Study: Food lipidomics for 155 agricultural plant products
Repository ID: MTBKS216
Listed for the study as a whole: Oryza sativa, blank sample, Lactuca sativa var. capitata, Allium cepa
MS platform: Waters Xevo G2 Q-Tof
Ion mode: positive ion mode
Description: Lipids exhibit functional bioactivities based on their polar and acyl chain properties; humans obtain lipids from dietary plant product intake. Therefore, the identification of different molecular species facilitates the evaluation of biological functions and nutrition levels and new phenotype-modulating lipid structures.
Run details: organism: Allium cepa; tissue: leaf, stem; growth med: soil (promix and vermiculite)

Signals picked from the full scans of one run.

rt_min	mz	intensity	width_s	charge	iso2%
12.21	167.033	4.2e2	5	-	-
12.21	970.931	4.0e2	1	-	-
12.21	401.211	3.2e2	2	-	-
12.21	111.088	2.9e2	2	-	-
12.21	147.930	1.4e3	4	-	-
12.21	688.485	5.8e2	1	-	-
12.22	691.518	2.6e2	4	-	-
12.22	892.547	2.6e2	1	-	-
12.23	893.541	4.7e2	6	-	-
12.23	118.088	3.1e2	3	-	-
12.23	971.939	2.7e2	2	-	-
12.23	199.169	2.7e2	3	-	-
12.23	130.049	3.1e2	1	-	-
12.24	712.503	5.2e2	2	-	-
12.24	536.432	2.5e2	3	-	-
12.24	536.450	3.0e2	2	-	-
12.24	688.508	4.7e2	3	-	-
12.25	782.569	3.5e2	2	-	-
12.25	207.156	3.1e2	3	-	-
12.26	171.150	3.9e2	3	-	-
12.26	872.600	3.4e2	3	-	-
12.26	871.579	7.7e2	4	-	-
12.27	758.568	4.0e2	2	-	-
12.27	188.962	4.3e2	2	-	-
12.27	872.559	2.9e2	2	-	-
12.27	279.158	5.4e2	6	-	-
12.27	710.483	2.5e2	2	-	-
12.29	391.275	1.4e3	2	-	-
12.29	690.534	5.0e2	3	-	-
12.29	118.085	4.2e2	2	-	-
12.29	111.090	4.2e2	3	-	-
12.29	894.513	3.7e2	1	-	-
12.29	871.559	5.9e2	3	-	-
12.30	170.130	1.0e3	4	-	-
12.31	691.527	2.5e2	5	-	-
12.32	427.372	4.0e2	3	-	-
12.32	207.159	3.0e2	4	-	-
12.32	167.033	3.2e2	3	-	-
12.32	893.524	3.1e2	3	-	-
12.33	536.427	2.5e2	3	-	-
12.33	391.282	1.6e3	3	-	-
12.33	871.590	4.9e2	3	-	-
12.33	188.962	4.7e2	3	-	-
12.33	118.084	3.9e2	2	-	-
12.33	279.163	3.9e2	2	-	-
12.34	129.100	3.7e2	2	-	-
12.34	690.513	6.4e2	4	-	-
12.34	114.089	3.1e2	2	-	-
12.35	149.025	9.8e2	4	-	-
12.35	188.958	8.1e2	7	-	-
12.35	171.136	3.6e2	2	-	-
12.36	279.087	3.8e2	2	-	-
12.36	536.432	3.4e2	3	-	-
12.37	190.960	6.4e2	2	-	-
12.37	129.103	3.8e2	1	-	-
12.37	199.171	2.6e2	1	-	-
12.38	149.022	1.4e3	5	-	-
12.38	171.148	4.6e2	5	-	-
12.38	758.588	3.1e2	2	-	-
12.38	872.563	4.0e2	5	-	-
12.38	169.131	3.4e2	2	-	-
12.38	996.975	3.1e2	3	1	-
12.38	118.087	2.7e2	2	-	-
12.39	342.259	2.8e2	3	-	-
12.39	170.131	8.0e2	2	-	-
12.39	241.202	4.4e2	2	-	-
12.39	688.490	3.3e2	5	1	-
12.40	871.578	8.2e2	5	-	-
12.40	190.958	7.5e2	4	-	-
12.40	327.073	4.3e2	1	-	-
12.40	157.135	4.0e2	2	-	-
12.40	714.499	2.8e2	3	-	-
12.40	219.178	4.4e2	1	-	-
12.41	111.093	2.9e2	8	-	-
12.42	719.467	4.2e2	2	-	-
12.42	894.532	2.5e2	2	-	-
12.42	690.506	5.8e2	6	-	-
12.42	129.101	3.8e2	3	-	-
12.43	716.523	3.1e2	1	-	-
12.43	893.545	2.8e2	2	-	-
12.43	167.032	4.1e2	4	-	-
12.43	537.447	2.7e2	1	-	-
12.45	241.205	4.9e2	2	-	-
12.45	872.571	4.5e2	2	-	-
12.45	392.293	3.9e2	3	-	-
12.46	391.284	1.5e3	2	-	-
12.46	171.149	4.2e2	3	-	-
12.46	118.088	3.8e2	1	-	-
12.47	688.470	2.8e2	1	-	-
12.47	714.506	5.0e2	2	-	-
12.47	111.090	3.1e2	4	-	-
12.47	688.495	6.5e2	1	-	-
12.47	893.550	4.1e2	2	-	-
12.48	535.429	3.2e2	3	-	-
12.48	536.438	3.1e2	2	-	-
12.48	158.156	2.8e2	2	-	-
12.49	427.378	4.0e2	1	-	-
12.49	149.023	1.2e3	5	1	-
12.49	871.568	5.2e2	3	-	-
12.49	129.101	4.8e2	2	-	-
12.49	167.035	3.1e2	3	-	-
12.50	716.523	3.1e2	2	-	-
12.50	872.585	4.2e2	4	-	-
12.50	118.088	2.8e2	3	-	-
12.51	691.511	4.8e2	2	-	-
12.51	758.570	3.2e2	3	-	-
12.52	893.559	4.5e2	2	-	-
12.52	1423.360	2.9e2	2	-	-
12.52	149.930	1.2e3	12	-	-
12.53	188.955	9.8e2	2	-	-
12.53	536.441	5.9e2	2	-	-
12.53	873.592	3.0e2	1	-	-
12.54	190.956	6.6e2	3	-	-
12.54	871.580	6.0e2	3	-	-
12.54	714.514	5.0e2	2	-	-
12.54	113.025	2.6e2	2	-	-
12.54	241.203	3.5e2	6	-	-
12.54	392.300	2.7e2	3	-	-
12.55	111.090	7.4e2	2	-	-
12.56	575.495	7.9e2	2	-	-
12.56	690.518	7.7e2	2	-	-
12.56	1010.957	3.0e2	2	-	-
12.57	338.341	3.7e2	4	-	-
12.57	139.122	5.6e2	2	-	-
12.57	149.017	5.1e2	2	-	-
12.57	392.288	4.1e2	2	-	-
12.57	782.579	3.2e2	1	-	-
12.57	171.146	3.1e2	3	-	-
12.58	871.567	7.9e2	2	-	-
12.58	118.086	6.4e2	2	-	-
12.58	190.954	3.7e2	2	-	-
12.58	716.522	4.4e2	3	-	-
12.58	688.502	3.2e2	2	-	-
12.59	391.277	1.4e3	2	-	-
12.59	690.495	7.4e2	2	-	-
12.59	279.161	4.1e2	2	1	-
12.59	129.102	3.6e2	4	-	-
12.59	279.153	4.1e2	2	-	-
12.60	171.149	3.0e2	3	-	-
12.60	167.034	5.2e2	2	-	-
12.60	391.285	1.2e3	4	-	-
12.60	758.584	4.0e2	2	-	-
12.61	170.129	1.2e3	5	-	-
12.61	690.519	6.0e2	2	-	-
12.61	392.289	5.6e2	2	-	-
12.61	691.471	4.3e2	2	-	-
12.61	759.573	3.9e2	1	-	-
12.61	139.115	2.8e2	2	-	-
12.62	111.094	4.4e2	1	-	-
12.62	695.468	3.3e2	2	-	-
12.63	171.146	3.6e2	2	-	-
12.64	427.379	2.5e2	2	-	-
12.64	149.020	4.3e2	1	-	-
12.65	688.492	4.5e2	3	-	-
12.65	338.339	2.5e2	1	-	-
12.65	241.200	4.6e2	3	-	-
12.65	183.147	4.1e2	1	-	-
12.66	199.167	2.6e2	2	-	-
12.66	871.591	3.6e2	3	-	-
12.66	171.151	3.5e2	2	-	-
12.67	688.482	3.6e2	2	-	-
12.67	715.509	3.4e2	6	-	-
12.68	391.282	8.0e2	4	1	-
12.69	695.461	3.4e2	3	-	-
12.69	575.509	3.5e2	2	-	-
12.69	207.164	2.6e2	2	-	-
12.70	712.484	4.3e2	3	-	-
12.70	688.493	3.6e2	1	-	-
12.72	129.105	3.7e2	2	-	-
12.72	690.505	9.1e2	8	-	-
12.72	392.286	3.3e2	2	-	-
12.73	695.447	5.4e2	2	-	-
12.73	712.495	3.7e2	2	-	-
12.73	188.962	5.8e2	3	-	-
12.74	114.089	2.9e2	1	-	-
12.74	691.515	5.2e2	3	-	-
12.74	241.197	3.0e2	3	-	-
12.74	139.124	2.7e2	7	-	-
12.75	714.503	9.6e2	3	-	-
12.75	170.131	6.3e2	3	-	-
12.75	241.206	2.6e2	2	-	-
12.75	129.102	3.8e2	3	-	-
12.75	695.470	2.8e2	5	-	-
12.76	601.522	4.8e2	2	-	-
12.76	671.459	2.9e2	4	-	-
12.77	690.499	8.5e2	4	-	-
12.77	190.956	7.4e2	3	-	-
12.77	715.516	3.2e2	6	-	-
12.77	391.286	7.4e2	7	-	-
12.77	673.465	2.9e2	2	-	-
12.77	183.149	2.9e2	2	-	-
12.78	190.959	8.2e2	6	-	-
12.78	147.931	1.3e3	22	-	-
12.78	712.490	6.5e2	3	-	-
12.78	691.523	3.2e2	2	-	-
12.78	716.521	2.8e2	4	-	-
12.80	149.930	1.1e3	7	-	-
12.80	234.053	7.3e2	2	-	-
12.80	467.805	5.0e2	1	-	-
12.80	199.006	2.7e2	1	-	-
